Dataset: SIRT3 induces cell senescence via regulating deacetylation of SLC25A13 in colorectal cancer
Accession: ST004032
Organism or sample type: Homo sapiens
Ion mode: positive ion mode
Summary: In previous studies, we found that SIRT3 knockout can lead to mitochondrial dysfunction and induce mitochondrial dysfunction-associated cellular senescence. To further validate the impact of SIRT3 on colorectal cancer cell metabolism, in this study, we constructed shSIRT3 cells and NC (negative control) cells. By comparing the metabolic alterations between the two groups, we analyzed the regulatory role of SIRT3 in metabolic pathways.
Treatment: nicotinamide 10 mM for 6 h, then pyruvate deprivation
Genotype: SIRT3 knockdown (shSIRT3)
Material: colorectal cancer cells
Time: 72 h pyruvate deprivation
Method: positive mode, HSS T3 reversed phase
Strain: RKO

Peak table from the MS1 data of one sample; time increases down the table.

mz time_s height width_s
331.2820 800 1.0e6 4
313.2719 800 6.8e5 5
138.1019 800 5.5e5 54
149.0976 800 4.7e5 12
124.0906 800 4.2e5 9
311.2540 800 4.1e5 6
487.3578 801 3.1e6 9
270.2774 801 2.0e6 6
355.2796 801 1.6e6 10
443.3317 802 3.9e6 9
399.3057 802 2.9e6 9
531.3838 802 2.4e6 9
798.5343 802 2.1e6 6
281.2458 802 2.0e6 5
537.3072 802 1.9e6 6
770.5049 802 1.3e6 5
515.3255 802 1.2e6 6
776.5161 802 1.0e6 6
824.5508 802 9.8e5 6
429.3700 802 8.2e5 10
353.3224 802 7.6e5 5
796.5190 802 6.9e5 6
285.2964 802 6.7e5 17
411.3419 802 6.5e5 5
87.0623 802 5.5e5 6
712.5205 802 5.2e5 4
772.5193 802 5.0e5 7
697.5211 802 4.6e5 6
826.5287 802 4.2e5 13
742.4739 802 4.0e5 5
739.5050 802 4.0e5 9
714.5357 802 3.8e5 5
728.5167 803 3.5e6 6
740.5517 803 2.7e6 6
518.3189 803 2.4e6 5
804.5469 803 2.3e6 6
766.5677 803 2.1e6 6
779.5349 803 1.7e6 6
725.5534 803 1.7e6 5
807.5670 803 1.6e6 6
740.5158 803 1.3e6 6
830.5613 803 1.3e6 6
86.9508 803 1.2e6 6
834.5944 803 1.2e6 8
750.4993 803 1.1e6 5
768.5833 803 1.1e6 6
263.2354 803 1.0e6 5
802.5305 803 1.0e6 5
828.5458 803 9.9e5 5
338.2668 803 8.4e5 5
738.5346 803 8.0e5 4
700.4847 803 7.7e5 6
794.5620 803 7.2e5 6
814.5662 803 7.2e5 6
658.5054 803 7.1e5 8
789.6052 803 7.0e5 8
352.2463 803 6.9e5 5
768.4898 803 6.8e5 5
723.5356 803 6.8e5 4
86.9493 803 6.7e5 6
83.8362 803 6.0e5 4
790.5671 803 5.7e5 7
725.4874 803 5.6e5 4
89.8414 803 5.2e5 5
796.5759 803 4.7e5 7
854.5621 803 4.6e5 5
357.3341 803 4.6e5 5
698.4695 803 4.5e5 6
298.3086 804 3.0e6 6
358.2752 804 2.9e6 8
614.4801 804 1.6e6 6
833.5841 804 4.4e5 8
145.9848 804 4.1e5 16
591.3832 804 3.6e5 9
526.4285 805 4.2e6 6
570.4542 805 3.2e6 6
282.2773 805 1.0e6 20
660.4000 805 9.6e5 4
774.5939 805 5.0e5 7
475.2946 805 4.9e5 7
792.5469 805 3.8e5 7
228.2310 806 5.8e6 4
297.2883 806 4.7e6 4
482.4025 806 4.6e6 6
438.3764 806 4.0e6 7
394.3505 806 3.3e6 5
331.2611 806 1.1e6 5
377.3234 806 7.9e5 6
416.1526 806 7.7e5 7
378.3324 806 7.4e5 4
174.1269 806 7.2e5 4
162.1098 806 4.6e5 12
357.2978 806 3.4e6 6
123.0912 806 2.6e6 57
356.3502 806 2.5e6 5
194.1166 806 1.8e6 12
350.3244 806 1.6e6 4
376.3163 806 1.5e6 4
133.0754 806 1.1e6 80
137.1066 806 1.0e6 50
